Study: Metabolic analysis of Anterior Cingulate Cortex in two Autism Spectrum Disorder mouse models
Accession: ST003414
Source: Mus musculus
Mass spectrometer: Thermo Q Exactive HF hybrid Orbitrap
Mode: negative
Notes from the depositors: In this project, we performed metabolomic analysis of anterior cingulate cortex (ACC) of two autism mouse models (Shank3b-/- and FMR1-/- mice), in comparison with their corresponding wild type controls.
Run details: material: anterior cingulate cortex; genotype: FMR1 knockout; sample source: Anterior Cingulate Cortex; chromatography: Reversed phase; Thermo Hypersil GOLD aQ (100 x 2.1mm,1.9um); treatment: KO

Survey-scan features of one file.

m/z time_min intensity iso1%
235.9052 1.85 1.7e5 -
242.0789 1.86 1.0e6 11
180.1097 1.86 1.8e5 -
235.0429 1.86 1.5e5 -
357.0270 1.87 9.9e5 -
394.9828 1.87 1.2e5 -
262.0703 1.87 2.8e5 -
116.9339 1.87 1.3e5 -
116.9236 1.88 3.4e5 -
235.9115 1.88 2.2e5 -
437.0754 1.88 1.6e5 19
180.0745 1.89 1.2e5 -
135.0587 1.90 6.1e5 -
253.2180 1.90 1.4e5 -
233.0088 1.91 1.8e5 -
338.0878 1.92 2.3e5 -
297.0055 1.92 2.0e5 -
358.0240 1.93 2.0e5 -
119.0506 1.94 9.0e5 11
349.9475 1.94 1.7e5 -
234.9135 1.94 1.4e5 -
354.0618 1.94 2.0e5 -
296.0080 1.94 2.0e5 -
356.0293 1.95 5.6e5 -
150.9942 1.95 3.7e5 -
433.0447 1.95 3.4e5 31
151.0187 1.95 2.0e5 -
373.0229 1.95 1.8e5 -
151.0610 1.95 4.7e5 -
163.0405 1.95 3.7e5 -
235.9570 1.95 2.6e5 -
333.9737 1.95 2.2e5 -
372.0254 1.95 1.9e5 -
343.0114 1.95 1.5e5 -
432.0469 1.96 2.0e5 -
207.9805 1.97 3.5e5 -
309.0264 1.97 3.5e5 -
282.2527 1.97 2.1e5 -
240.8713 1.97 1.4e5 -
426.9348 1.97 1.4e5 -
365.9435 1.97 1.2e5 -
235.9123 1.97 1.7e5 -
446.9412 1.97 1.5e5 -
235.9093 1.98 2.2e5 -
487.9542 1.98 2.0e5 -
325.0213 1.98 1.7e5 -
509.0624 1.98 1.3e5 -
236.9567 1.98 1.2e5 -
256.2369 1.98 1.1e6 -
293.0525 1.98 4.8e5 12
235.9591 1.98 3.4e5 -
143.0718 1.98 2.5e5 -
280.2370 1.98 1.6e5 -
152.0239 1.99 4.8e5 -
206.9826 1.99 3.1e5 -
237.9550 1.99 1.5e5 -
388.0090 1.99 2.6e5 -
223.9490 1.99 2.2e5 -
224.9471 1.99 2.2e5 -
248.9573 1.99 1.5e5 -
449.0396 1.99 1.2e5 -
445.9430 1.99 1.2e5 -
311.9916 2.00 7.1e5 -
217.0348 2.00 3.6e5 -
133.0161 2.00 3.0e5 -
236.0368 2.00 2.0e5 -
232.9627 2.00 1.9e5 -
193.9640 2.00 1.5e5 -
136.0288 2.00 1.1e6 -
309.0474 2.00 2.3e5 -
464.0264 2.00 1.5e5 -
429.9284 2.00 1.4e5 -
488.9514 2.00 1.2e5 -
310.9940 2.01 5.7e5 -
328.9835 2.01 5.5e5 -
428.9305 2.01 3.2e5 -
427.9327 2.01 2.8e5 -
343.9825 2.01 2.2e5 -
387.0113 2.01 2.2e5 -
254.9656 2.01 2.1e5 -
135.0254 2.02 5.0e5 -
404.0042 2.02 4.5e5 -
116.9060 2.02 2.9e5 -
234.9100 2.02 1.5e5 -
389.0071 2.02 1.2e5 -
409.9909 2.02 1.2e5 -
135.0360 2.02 8.4e5 -
135.0389 2.02 5.4e5 -
150.9923 2.02 5.0e5 -
151.0326 2.02 3.6e5 -
151.0352 2.02 2.9e5 -
403.0063 2.02 2.5e5 -
312.9883 2.02 2.4e5 -
150.0189 2.02 2.4e5 -
217.0221 2.02 1.4e5 -
208.9783 2.02 1.3e5 -
171.0205 2.03 1.7e5 -
267.9652 2.03 1.7e5 -
117.0561 2.03 3.9e5 -
151.0206 2.03 2.1e5 -
